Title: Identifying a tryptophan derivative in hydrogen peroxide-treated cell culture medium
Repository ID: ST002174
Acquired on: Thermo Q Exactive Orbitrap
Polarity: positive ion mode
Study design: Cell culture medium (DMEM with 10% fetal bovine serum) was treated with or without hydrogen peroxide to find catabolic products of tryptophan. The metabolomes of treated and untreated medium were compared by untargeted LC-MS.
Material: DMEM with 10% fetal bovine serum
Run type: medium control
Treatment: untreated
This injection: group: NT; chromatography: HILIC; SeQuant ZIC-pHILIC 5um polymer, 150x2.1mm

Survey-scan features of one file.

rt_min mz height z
11.22 359.1598 3.7e5 -
11.22 433.1042 1.8e5 -
11.22 226.0500 1.4e5 -
11.22 186.0287 1.2e5 -
11.22 233.9141 1.1e5 -
11.22 153.0896 1.0e5 -
11.22 135.0376 1.0e5 -
11.22 317.1204 9.8e4 -
11.22 299.1585 9.6e4 -
11.22 124.0870 7.7e4 -
11.22 101.0713 7.5e4 -
11.22 100.5305 7.4e4 -
11.22 82.0657 6.0e4 -
11.25 143.0482 3.5e5 -
11.25 148.0071 2.8e5 -
11.25 126.0471 2.3e5 -
11.25 148.0042 2.0e5 -
11.25 148.0381 1.9e5 -
11.25 192.0625 1.8e5 -
11.25 148.1087 1.7e5 -
11.25 152.0444 1.7e5 -
11.25 361.1813 1.4e5 -
11.25 273.0870 1.4e5 -
11.25 148.2904 1.3e5 -
11.25 150.0859 1.2e5 -
11.25 147.1083 1.0e5 -
11.25 126.0680 9.7e4 -
11.25 147.5790 9.5e4 -
11.25 125.0822 8.0e4 -
11.25 227.0462 7.0e4 -
11.25 102.0869 5.8e4 -
11.28 251.0355 2.8e5 -
11.28 80.0500 1.4e5 -
11.28 211.0686 1.0e5 -
11.28 153.0284 6.7e4 -
11.31 148.0419 3.5e5 -
11.31 267.0967 2.0e5 -
11.31 148.0973 1.7e5 -
11.31 131.1294 1.5e5 -
11.31 156.1380 9.6e4 -
11.33 148.0944 3.5e5 -
11.33 306.1285 1.5e5 -
11.35 171.0759 3.6e5 -
11.35 307.1254 2.5e5 -
11.35 85.0288 1.5e5 -
11.38 151.0702 3.4e5 -
11.38 89.0553 3.2e5 -
11.38 492.1525 3.2e5 -
11.38 514.1342 1.8e5 -
11.38 491.1556 1.7e5 -
11.38 904.7807 1.7e5 -
11.41 354.1042 3.1e5 -
11.41 353.1073 1.9e5 -
11.41 85.0289 1.9e5 -
11.41 69.8133 8.1e4 -
11.43 183.7711 3.6e5 -
11.43 184.3744 2.6e5 -
11.43 264.0538 2.1e5 -
11.43 279.2544 2.0e5 -
11.43 87.1003 1.9e5 -
11.43 378.6241 1.5e5 -
11.43 115.4051 1.2e5 -
11.43 133.8424 1.2e5 -
11.46 183.3822 3.6e5 -
11.46 184.7670 2.8e5 -
11.46 183.3881 2.8e5 -
11.46 184.7606 2.6e5 -
11.46 207.0581 2.3e5 -
11.46 183.5749 1.6e5 -
11.46 100.5309 1.4e5 -
11.46 88.3570 1.2e5 -
11.49 140.0105 3.7e5 -
11.49 367.5203 2.9e5 -
11.49 265.0790 2.5e5 -
11.49 904.7930 2.1e5 -
11.49 469.6552 1.9e5 -
11.49 115.4062 1.7e5 -
11.49 628.3247 1.6e5 -
11.49 133.8437 1.5e5 -
11.49 366.0231 1.5e5 -
11.49 736.3003 1.2e5 -
11.49 288.0458 1.0e5 -
11.49 88.3577 9.9e4 -
11.49 78.2680 8.6e4 -
11.52 368.1353 3.1e5 -
11.52 592.1600 3.0e5 -
11.52 733.2691 3.0e5 -
11.52 294.5788 2.6e5 -
11.52 386.1118 2.3e5 -
11.52 469.6626 2.0e5 -
11.52 353.4326 1.9e5 -
11.52 291.6391 1.8e5 -
11.52 641.7360 1.3e5 -
11.55 378.1224 2.8e5 -
11.55 561.1946 2.2e5 -
11.55 286.5900 2.1e5 -
11.55 461.6288 1.6e5 -
11.55 166.0623 1.2e5 -
11.55 100.5316 8.2e4 -
11.58 578.2255 2.8e5 -
11.58 183.8988 1.3e5 -
11.58 101.0602 1.0e5 -
11.58 71.0735 6.6e4 -
11.59 220.5003 3.3e5 -
11.62 449.0868 2.3e5 -
11.62 183.8971 2.0e5 -
11.62 560.0772 1.9e5 -
11.62 561.0744 1.9e5 -
11.62 126.0031 6.0e4 -
11.64 264.0465 3.0e5 -
11.64 249.0531 1.4e5 -
11.64 562.0716 1.3e5 -
11.64 100.0760 1.3e5 -
11.67 297.5872 3.0e5 -
11.67 116.0343 1.1e5 -
11.67 487.0714 9.3e4 -
11.69 222.0284 3.2e5 -
11.69 92.0469 1.7e5 -
11.69 491.1555 1.3e5 -
11.69 74.0242 7.5e4 -
11.69 97.0764 4.7e4 -
11.71 284.0315 2.4e5 -
11.71 183.3825 1.4e5 -
11.71 184.2487 1.3e5 -
11.71 117.0314 1.1e5 -
11.71 138.0581 9.6e4 -
11.71 302.0626 9.4e4 -
11.71 505.0825 4.8e4 -
11.73 118.0373 3.6e5 -
11.73 75.0212 9.5e4 -
11.73 473.1368 7.3e4 -
11.73 259.1125 6.1e4 -
11.73 307.0548 4.2e4 -
11.75 171.1127 3.1e5 -
11.75 335.0626 1.8e5 -
11.75 184.1073 1.5e5 -
11.75 180.0612 1.1e5 -
11.75 518.1287 7.7e4 -
11.75 250.9974 4.8e4 -
11.78 378.0675 2.8e5 -
11.78 421.1095 2.2e5 -
11.78 248.0519 1.2e5 -
11.78 356.0858 8.7e4 -
11.78 217.0594 8.7e4 -
11.78 471.1395 8.4e4 -
11.78 397.1556 5.7e4 -
11.78 400.0497 4.5e4 -
11.78 417.1416 4.0e4 -
11.78 595.7223 3.5e4 -
11.80 195.0025 2.3e5 -
11.80 117.0661 2.2e5 -
11.80 76.0280 2.0e5 -
11.80 309.1281 1.7e5 -
11.80 198.0523 1.4e5 -
11.80 443.0920 8.0e4 -
11.80 156.0406 7.6e4 -
11.80 292.0739 6.0e4 -
11.80 103.9556 3.8e4 -
11.82 100.0509 1.7e5 -
11.82 106.0307 1.5e5 -
11.82 278.0626 8.9e4 -
11.82 81.5159 7.9e4 -
11.82 73.0402 7.5e4 -
11.82 113.1076 7.2e4 -
11.82 140.0427 6.1e4 -
11.82 102.0319 4.8e4 -
11.82 175.1073 4.5e4 -
11.82 744.3162 3.9e4 -
11.85 101.0349 3.7e5 -
11.85 119.0815 1.8e5 -
11.85 72.0562 1.4e5 -
11.85 183.9833 1.1e5 -
11.85 331.1100 7.2e4 -
11.87 84.0579 1.3e5 -
11.87 330.1447 1.0e5 -
11.87 147.0761 9.6e4 -
11.87 489.1128 6.9e4 -
11.87 380.1904 5.0e4 -
11.87 228.2315 4.1e4 -
11.87 226.0492 3.7e4 -
11.87 89.5278 3.4e4 -
11.90 92.0374 3.6e5 -
11.90 89.0368 3.5e5 -
11.90 429.1749 1.0e5 -
11.90 118.1317 9.3e4 -
11.90 294.2054 7.8e4 -
11.90 184.2551 7.7e4 -
11.90 124.0870 7.5e4 -
11.90 428.1779 7.2e4 -
11.90 311.0829 7.1e4 -
11.90 430.1718 6.4e4 -
11.90 246.0787 6.0e4 -
11.90 165.1256 4.9e4 -
11.90 122.0965 4.5e4 -
11.90 383.2163 3.4e4 -
11.90 713.1294 3.4e4 -
11.90 96.0448 2.7e4 -
11.90 150.0608 2.6e4 -
11.90 252.1069 2.6e4 -
11.90 143.0394 2.6e4 -
